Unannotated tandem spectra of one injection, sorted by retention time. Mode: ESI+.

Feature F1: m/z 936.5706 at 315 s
{"ms2": [[919.5582, 100], [918.7131, 30], [815.3940, 10], [373.1487, 9], [225.0461, 5]]}

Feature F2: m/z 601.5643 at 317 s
{"ms2": [[584.4325, 100], [583.5486, 34], [301.3168, 33], [565.5717, 15], [227.0996, 11], [513.4617, 9], [558.1837, 7], [227.9700, 7], [233.1459, 7], [540.6152, 7]]}

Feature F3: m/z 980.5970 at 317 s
{"ms2": [[963.4185, 100], [373.1572, 12], [859.4644, 12], [961.8390, 5]]}

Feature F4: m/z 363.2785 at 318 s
{"ms2": [[302.2263, 100], [266.2495, 72], [363.2797, 24]]}

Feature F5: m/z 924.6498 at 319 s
{"ms2": [[907.6383, 100], [906.8293, 29], [767.4492, 13], [265.0535, 5], [397.1501, 5], [309.1647, 4]]}

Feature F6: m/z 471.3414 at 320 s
{"ms2": [[392.6928, 100], [462.7515, 43], [454.2921, 32], [384.2827, 20], [453.3087, 18], [393.3115, 12], [341.1584, 8], [342.1667, 6], [452.6643, 4], [461.6733, 4]]}

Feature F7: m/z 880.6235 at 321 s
{"ms2": [[863.5947, 100], [862.6992, 24], [723.3800, 16]]}

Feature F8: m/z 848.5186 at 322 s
{"ms2": [[831.4507, 100], [830.5544, 21], [727.3218, 10], [373.1553, 7], [225.0554, 5]]}

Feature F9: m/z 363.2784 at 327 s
{"ms2": [[266.2493, 100], [302.2261, 68], [363.2794, 22], [327.3024, 7]]}

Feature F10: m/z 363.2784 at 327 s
{"ms2": [[302.1772, 100], [266.2675, 24], [327.3229, 23]]}

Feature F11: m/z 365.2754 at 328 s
{"ms2": [[266.2491, 100], [304.2230, 60], [365.2763, 21], [327.3022, 7], [268.2555, 6], [267.2524, 5]]}

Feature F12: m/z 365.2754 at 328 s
{"ms2": [[304.2009, 100], [327.2666, 30], [266.2230, 25], [303.3618, 9]]}

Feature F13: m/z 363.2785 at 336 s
{"ms2": [[266.2490, 100], [302.2259, 47], [363.2791, 17], [327.3021, 10]]}

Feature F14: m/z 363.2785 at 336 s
{"ms2": [[302.2463, 100], [327.2821, 44], [266.2644, 26]]}

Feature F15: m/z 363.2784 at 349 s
{"ms2": [[266.2490, 100], [302.2258, 92], [363.2790, 21], [327.3020, 11]]}

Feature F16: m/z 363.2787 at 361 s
{"ms2": [[302.2261, 100], [266.2493, 52], [363.2800, 17], [327.3023, 8]]}

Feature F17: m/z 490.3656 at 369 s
{"ms2": [[472.3890, 100], [473.3559, 88]]}

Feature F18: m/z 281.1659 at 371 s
{"ms2": [[207.0475, 100], [206.1337, 53], [204.9835, 28], [263.1419, 23], [150.0286, 18], [151.0575, 16], [149.0052, 8], [155.1702, 4]]}

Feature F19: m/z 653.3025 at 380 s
{"ms2": [[597.1996, 100], [541.1888, 22], [579.2162, 11], [635.3439, 10]]}

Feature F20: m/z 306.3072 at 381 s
{"ms2": [[213.2228, 100], [212.2138, 50], [91.0905, 15], [92.0527, 7]]}

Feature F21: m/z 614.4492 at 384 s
{"ms2": [[597.5873, 100], [227.1660, 32], [596.6036, 11]]}

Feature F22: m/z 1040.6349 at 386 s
{"ms2": [[1023.5864, 100], [1022.5895, 27], [919.5716, 27], [329.2048, 17], [477.2654, 17], [918.9156, 9], [829.3306, 5]]}

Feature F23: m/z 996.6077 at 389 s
{"ms2": [[979.4232, 100], [875.5389, 28], [329.1469, 14], [477.2158, 13], [874.8713, 10], [978.2040, 6]]}

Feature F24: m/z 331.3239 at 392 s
{"ms2": [[270.2713, 100], [331.3241, 46], [269.2683, 25], [268.2648, 12]]}

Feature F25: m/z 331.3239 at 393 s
{"ms2": [[270.2660, 100], [269.3093, 46], [268.2915, 14]]}

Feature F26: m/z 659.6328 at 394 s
{"ms2": [[331.3429, 100], [641.4280, 63], [642.6545, 42], [427.1453, 24], [459.3632, 23], [600.0801, 22], [460.2618, 22], [637.0013, 20], [598.6168, 19], [328.7281, 19]]}

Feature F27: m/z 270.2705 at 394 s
{"ms2": [[212.1688, 100], [213.1721, 49], [241.2684, 36], [170.2075, 29], [152.1187, 16], [193.2370, 12], [124.0834, 11], [210.1699, 11], [234.2823, 10], [157.0186, 6]]}

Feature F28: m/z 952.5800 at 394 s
{"ms2": [[935.5465, 100], [831.5030, 41], [934.6837, 36], [477.2695, 15], [830.6389, 10], [329.1776, 10], [353.1588, 4], [727.5308, 4]]}

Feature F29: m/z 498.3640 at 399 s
{"ms2": [[481.2289, 100], [341.1363, 38], [229.1326, 17], [235.0279, 14], [273.2403, 12], [103.0067, 5]]}

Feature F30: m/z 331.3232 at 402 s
{"ms2": [[270.2712, 100], [269.2683, 26], [331.3239, 19], [268.2650, 12], [115.0871, 5]]}

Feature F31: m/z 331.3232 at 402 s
{"ms2": [[270.2440, 100], [269.3072, 28], [268.2911, 13]]}

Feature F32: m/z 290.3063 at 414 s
{"ms2": [[273.1525, 100], [227.0283, 19], [169.0446, 9], [230.1483, 5], [232.2616, 4], [255.3003, 4]]}

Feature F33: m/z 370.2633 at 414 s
{"ms2": [[268.2638, 100], [311.3053, 100], [164.1077, 90], [328.0833, 90], [238.1447, 84], [322.3131, 81], [176.1075, 48], [281.0270, 47], [123.0803, 46], [215.1781, 46]]}

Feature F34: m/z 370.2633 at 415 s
{"ms2": [[352.1951, 100], [353.2640, 34], [227.1023, 33], [282.1549, 12], [310.2911, 11], [325.3216, 10], [334.2197, 9], [268.2458, 8], [328.1801, 8], [311.3428, 7]]}

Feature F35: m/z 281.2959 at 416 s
{"ms2": [[263.1148, 100], [199.1115, 53], [264.3321, 24], [245.2516, 22], [215.0731, 16], [221.2462, 11], [235.2686, 11], [210.2429, 8], [223.1635, 8], [193.1479, 7]]}

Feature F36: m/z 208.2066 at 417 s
{"ms2": [[190.2190, 100], [150.1031, 65], [164.1362, 41], [191.0988, 32], [162.1782, 22], [133.0038, 17], [97.0855, 14], [123.0113, 9], [165.1577, 8], [122.0322, 8]]}

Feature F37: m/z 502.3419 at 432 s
{"ms2": [[485.3416, 100], [484.3253, 15], [457.0516, 12], [295.1848, 9]]}

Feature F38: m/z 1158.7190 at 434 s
{"ms2": [[1141.7015, 100], [1140.8990, 42], [1123.7277, 17], [685.4597, 9], [913.5948, 9], [1041.4520, 6], [1122.9524, 5], [895.5049, 5], [457.2573, 5], [813.3253, 5]]}

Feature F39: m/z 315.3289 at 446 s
{"ms2": [[315.3290, 100], [269.2681, 70], [270.2713, 20], [268.2650, 9]]}

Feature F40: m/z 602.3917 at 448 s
{"ms2": [[585.3876, 100], [413.1769, 33], [584.7382, 17]]}

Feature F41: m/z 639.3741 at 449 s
{"ms2": [[639.3749, 100], [357.1756, 28], [375.1862, 25], [339.1646, 16], [393.1969, 10], [595.3848, 7], [611.3237, 2], [369.1844, 2]]}

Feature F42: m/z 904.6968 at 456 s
{"ms2": [[886.9067, 100], [887.6837, 71], [231.0950, 68], [347.1316, 23], [233.0739, 21], [885.8971, 20], [289.1294, 19], [290.9433, 18], [405.3358, 14], [349.2169, 14]]}

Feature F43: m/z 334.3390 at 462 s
{"ms2": [[241.2507, 100], [240.2680, 40], [91.0743, 12], [92.0940, 6], [242.2426, 5]]}

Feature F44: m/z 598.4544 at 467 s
{"ms2": [[581.4141, 100], [255.1871, 43], [580.5313, 22]]}

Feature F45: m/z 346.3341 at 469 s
{"ms2": [[272.2753, 100], [254.2373, 57], [135.1007, 28], [121.0232, 21], [328.3277, 17], [149.1524, 14], [271.2693, 13], [97.0415, 11], [172.2137, 10], [136.0592, 10]]}

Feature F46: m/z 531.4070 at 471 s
{"ms2": [[513.4153, 100], [512.4379, 38], [184.0316, 31], [185.0475, 12], [186.0370, 6]]}

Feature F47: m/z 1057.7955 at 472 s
{"ms2": [[529.4016, 100], [184.0742, 80], [104.1074, 55], [530.4048, 20], [511.3911, 14]]}

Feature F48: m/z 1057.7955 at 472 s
{"ms2": [[529.6950, 100], [632.4594, 17], [511.4423, 11], [528.6047, 5], [543.4426, 4]]}

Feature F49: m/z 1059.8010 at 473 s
{"ms2": [[184.0742, 100], [530.4052, 77], [104.1075, 73], [529.4019, 51], [531.4079, 50], [185.0778, 20], [105.1107, 13], [512.3944, 11], [511.3909, 8], [186.0786, 6]]}

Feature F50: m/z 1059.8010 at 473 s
{"ms2": [[530.4103, 100], [529.4117, 79], [531.4125, 47], [633.5283, 25], [632.4348, 16], [634.5012, 14], [512.4144, 13], [511.4161, 12], [513.4885, 7], [544.4138, 7]]}

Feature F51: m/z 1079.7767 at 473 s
{"ms2": [[492.3099, 100], [104.1074, 69], [551.3837, 53]]}

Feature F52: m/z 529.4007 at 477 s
{"ms2": [[184.0742, 100], [104.1074, 47], [185.0777, 23], [512.3939, 11], [105.1106, 10]]}

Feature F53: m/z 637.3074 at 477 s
{"ms2": [[581.3470, 100], [582.0072, 54], [580.5533, 14], [525.2177, 12]]}

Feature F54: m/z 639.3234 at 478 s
{"ms2": [[583.2527, 100], [369.1842, 61], [611.3286, 56], [639.3203, 41], [527.1901, 29], [582.2488, 19], [433.1561, 15], [526.1860, 11], [377.0931, 11], [181.0269, 10]]}

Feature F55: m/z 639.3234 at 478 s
{"ms2": [[583.4699, 100], [611.3057, 39], [582.3693, 19], [369.1829, 5]]}

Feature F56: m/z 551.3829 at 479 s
{"ms2": [[492.3098, 100], [104.1074, 55], [551.3837, 12], [146.9824, 7]]}

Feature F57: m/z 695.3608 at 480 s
{"ms2": [[677.5087, 100], [635.5085, 51], [621.3922, 50], [676.4988, 44], [656.8583, 33], [639.4626, 23], [602.4727, 18], [582.4903, 17], [583.5998, 17], [437.2498, 16]]}

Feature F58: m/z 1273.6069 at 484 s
{"ms2": [[637.2328, 100], [581.2347, 38], [525.1552, 13]]}

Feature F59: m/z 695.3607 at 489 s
{"ms2": [[184.0893, 100], [677.5417, 94], [572.4945, 32], [676.7236, 31], [551.1697, 30], [607.4657, 30], [659.9034, 28], [421.2254, 27], [415.2460, 24], [308.3605, 24]]}

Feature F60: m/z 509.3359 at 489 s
{"ms2": [[466.2758, 100], [448.2772, 92], [491.2948, 19]]}

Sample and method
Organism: Homo sapiens
Mass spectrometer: LTQ Orbitrap Velos
Material: cells
Strain: HEK293T-ACE2
Time: 24 h
Treatment: SARS-CoV-2 infection (USA-WA1/2020)
Project: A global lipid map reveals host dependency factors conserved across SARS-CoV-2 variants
